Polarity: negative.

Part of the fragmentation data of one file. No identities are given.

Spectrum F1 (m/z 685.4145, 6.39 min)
**MAJOR, > 50 %** 685.415
**MINOR, ≤ 15 %** 202.079,203.082,327.204,622.419,623.420

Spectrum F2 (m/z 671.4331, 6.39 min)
**MAJOR, > 50 %** 625.427
**MODERATE, 15–50 %** 202.079,228.172,255.233,342.222,343.225,500.379

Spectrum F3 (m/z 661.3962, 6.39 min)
**MAJOR, > 50 %** 623.421,661.396
**MODERATE, 15–50 %** 341.219,342.222,498.374
**MINOR, ≤ 15 %** 152.996,171.006,202.079,324.212,625.428

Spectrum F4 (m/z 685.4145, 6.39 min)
**MAJOR, > 50 %** 685.414
**MINOR, ≤ 15 %** 202.079,202.102,203.082,327.204,366.273,410.243,497.372,622.418,623.431

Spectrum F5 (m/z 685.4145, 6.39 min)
**MAJOR, > 50 %** 685.415
**MINOR, ≤ 15 %** 163.986,202.079,203.082,327.204,497.372,622.419,623.424

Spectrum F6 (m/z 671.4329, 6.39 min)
**MAJOR, > 50 %** 625.427
**MINOR, ≤ 15 %** 202.079,341.220,342.222,343.225,344.227,500.379,623.422,624.425

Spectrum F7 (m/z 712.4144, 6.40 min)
**MAJOR, > 50 %** 88.988
**MODERATE, 15–50 %** 622.419,712.415
**MINOR, ≤ 15 %** 202.079

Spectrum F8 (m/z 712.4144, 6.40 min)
**MAJOR, > 50 %** 88.988
**MODERATE, 15–50 %** 622.418,712.414
**MINOR, ≤ 15 %** 202.079,341.219

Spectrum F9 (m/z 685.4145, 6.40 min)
**MAJOR, > 50 %** 202.079,622.419
**MODERATE, 15–50 %** 203.082
**MINOR, ≤ 15 %** 88.041,228.171,327.206,410.234,497.373,685.413

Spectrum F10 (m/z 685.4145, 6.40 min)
**MAJOR, > 50 %** 202.079,622.420
**MINOR, ≤ 15 %** 163.986,203.082,228.172,685.411

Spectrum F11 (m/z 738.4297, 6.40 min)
**MAJOR, > 50 %** 115.004
**MINOR, ≤ 15 %** 202.079

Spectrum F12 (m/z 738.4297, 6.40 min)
**MAJOR, > 50 %** 115.004
**MINOR, ≤ 15 %** 202.079

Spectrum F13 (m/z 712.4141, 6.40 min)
**MAJOR, > 50 %** 88.988
**MINOR, ≤ 15 %** 202.079,341.219,622.419

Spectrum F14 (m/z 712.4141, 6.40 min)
**MAJOR, > 50 %** 88.988
**MINOR, ≤ 15 %** 202.079

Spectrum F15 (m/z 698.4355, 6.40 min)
**MAJOR, > 50 %** 698.435

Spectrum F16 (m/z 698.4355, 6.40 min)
**MAJOR, > 50 %** 622.419
**MODERATE, 15–50 %** 210.161,228.172,341.219,497.371,583.221

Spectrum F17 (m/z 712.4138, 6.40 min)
**MAJOR, > 50 %** 668.425
**MODERATE, 15–50 %** 669.428,685.415,686.418
**MINOR, ≤ 15 %** 622.417,623.420,658.396,670.430

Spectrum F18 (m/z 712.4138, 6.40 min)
**MAJOR, > 50 %** 88.988
**MINOR, ≤ 15 %** 202.079,622.418

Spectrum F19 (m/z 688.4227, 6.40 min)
**MAJOR, > 50 %** 688.422
**MINOR, ≤ 15 %** 202.079,625.428

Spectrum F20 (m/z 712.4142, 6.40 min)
**MAJOR, > 50 %** 88.988
**MODERATE, 15–50 %** 712.418
**MINOR, ≤ 15 %** 202.079,622.418

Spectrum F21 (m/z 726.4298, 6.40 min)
**MAJOR, > 50 %** 103.004
**MINOR, ≤ 15 %** 622.419

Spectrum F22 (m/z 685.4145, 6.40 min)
**MAJOR, > 50 %** 685.415
**MINOR, ≤ 15 %** 202.079,203.083,327.205,366.280,497.369,622.291,622.419

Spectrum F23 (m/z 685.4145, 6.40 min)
**MAJOR, > 50 %** 685.414
**MINOR, ≤ 15 %** 163.986,202.079,203.082,327.203,341.218,497.373,622.418

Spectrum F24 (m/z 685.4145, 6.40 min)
**MAJOR, > 50 %** 639.443,685.412
**MODERATE, 15–50 %** 202.079,342.222,638.440
**MINOR, ≤ 15 %** 341.219,343.225,622.419,637.437

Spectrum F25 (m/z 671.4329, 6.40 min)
**MAJOR, > 50 %** 668.425
**MODERATE, 15–50 %** 669.428
**MINOR, ≤ 15 %** 622.418,623.420,658.396

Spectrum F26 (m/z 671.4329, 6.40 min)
**MAJOR, > 50 %** 625.428
**MINOR, ≤ 15 %** 202.079,255.233,341.219,342.222,343.224,344.227,499.376,500.380,623.422,624.425

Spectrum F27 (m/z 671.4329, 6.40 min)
**MAJOR, > 50 %** 625.428
**MINOR, ≤ 15 %** 202.079,255.234,328.206,623.424,624.425

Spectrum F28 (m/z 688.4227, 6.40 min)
**MAJOR, > 50 %** 688.423
**MINOR, ≤ 15 %** 625.427

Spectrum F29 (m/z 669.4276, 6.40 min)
**MAJOR, > 50 %** 668.425
**MODERATE, 15–50 %** 669.428

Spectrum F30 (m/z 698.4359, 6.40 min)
**MAJOR, > 50 %** 622.419
**MINOR, ≤ 15 %** 202.079,327.204,497.371,623.421,698.430

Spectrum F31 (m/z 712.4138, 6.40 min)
**MAJOR, > 50 %** 88.988
**MODERATE, 15–50 %** 712.419

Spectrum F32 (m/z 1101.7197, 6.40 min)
**MAJOR, > 50 %** 281.249,478.294
**MODERATE, 15–50 %** 1101.719
**MINOR, ≤ 15 %** 196.038,479.296

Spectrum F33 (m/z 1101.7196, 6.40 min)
**MAJOR, > 50 %** 281.249,478.294
**MINOR, ≤ 15 %** 140.012,196.038,479.297

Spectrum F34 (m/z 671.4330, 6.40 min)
**MAJOR, > 50 %** 625.427
**MODERATE, 15–50 %** 342.222
**MINOR, ≤ 15 %** 202.079,341.219,343.225,500.380,623.422,624.425

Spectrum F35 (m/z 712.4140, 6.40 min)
**MAJOR, > 50 %** 88.988
**MODERATE, 15–50 %** 622.419,712.414
**MINOR, ≤ 15 %** 202.079,341.219

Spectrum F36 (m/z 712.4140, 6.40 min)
**MAJOR, > 50 %** 88.988
**MODERATE, 15–50 %** 712.417

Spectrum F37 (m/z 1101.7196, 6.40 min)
**MAJOR, > 50 %** 281.249,478.294
**MODERATE, 15–50 %** 1101.719
**MINOR, ≤ 15 %** 196.038,479.297

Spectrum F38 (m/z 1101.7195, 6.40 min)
**MAJOR, > 50 %** 281.249,478.294
**MODERATE, 15–50 %** 1101.720
**MINOR, ≤ 15 %** 196.038,479.297

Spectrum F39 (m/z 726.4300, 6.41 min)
**MAJOR, > 50 %** 668.425
**MODERATE, 15–50 %** 669.428,685.415,686.418
**MINOR, ≤ 15 %** 622.417,623.420,670.430

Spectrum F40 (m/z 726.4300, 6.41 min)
**MAJOR, > 50 %** 103.004

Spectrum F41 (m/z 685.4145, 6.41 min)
**MAJOR, > 50 %** 202.079,622.419
**MODERATE, 15–50 %** 203.082
**MINOR, ≤ 15 %** 88.040,228.170,327.205,497.371,685.416

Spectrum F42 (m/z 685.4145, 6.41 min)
**MAJOR, > 50 %** 202.079
**MODERATE, 15–50 %** 622.420
**MINOR, ≤ 15 %** 88.041,203.081,210.161,327.204,497.374,685.412

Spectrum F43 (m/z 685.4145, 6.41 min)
**MAJOR, > 50 %** 202.079,342.222,639.442
**MODERATE, 15–50 %** 343.224

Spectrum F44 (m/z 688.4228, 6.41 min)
**MAJOR, > 50 %** 668.425
**MODERATE, 15–50 %** 669.428,685.415,686.418
**MINOR, ≤ 15 %** 622.417,623.420,658.396,670.430

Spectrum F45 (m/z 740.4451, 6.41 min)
**MAJOR, > 50 %** 668.425
**MODERATE, 15–50 %** 669.428,685.415,686.418
**MINOR, ≤ 15 %** 622.417,623.420,658.396,670.430

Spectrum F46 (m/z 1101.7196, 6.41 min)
**MAJOR, > 50 %** 1101.720

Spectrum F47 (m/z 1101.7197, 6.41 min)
**MAJOR, > 50 %** 281.248,478.293
**MINOR, ≤ 15 %** 140.012,196.038,479.296

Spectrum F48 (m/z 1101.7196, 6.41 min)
**MAJOR, > 50 %** 281.249,478.294
**MODERATE, 15–50 %** 1101.719
**MINOR, ≤ 15 %** 196.038,479.296

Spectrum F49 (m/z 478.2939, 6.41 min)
**MAJOR, > 50 %** 281.249,478.294

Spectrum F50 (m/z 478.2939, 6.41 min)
**MAJOR, > 50 %** 281.249
**MODERATE, 15–50 %** 478.294

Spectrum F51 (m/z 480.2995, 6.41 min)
**MAJOR, > 50 %** 478.294
**MINOR, ≤ 15 %** 480.300

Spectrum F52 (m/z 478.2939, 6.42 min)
**MAJOR, > 50 %** 281.249,478.294

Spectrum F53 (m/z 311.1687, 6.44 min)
**MAJOR, > 50 %** 311.169
**MINOR, ≤ 15 %** 202.079

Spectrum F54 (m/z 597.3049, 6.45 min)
**MAJOR, > 50 %** 597.305

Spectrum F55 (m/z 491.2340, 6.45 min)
**MAJOR, > 50 %** 491.234

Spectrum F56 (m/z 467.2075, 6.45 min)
**MAJOR, > 50 %** 467.207

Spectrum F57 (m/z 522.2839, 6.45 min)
**MAJOR, > 50 %** 522.284

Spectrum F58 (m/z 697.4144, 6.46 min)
**MAJOR, > 50 %** 697.411

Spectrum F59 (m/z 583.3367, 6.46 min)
**MAJOR, > 50 %** 61.988

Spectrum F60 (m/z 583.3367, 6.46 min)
**MAJOR, > 50 %** 61.988,583.337
**MINOR, ≤ 15 %** 506.325
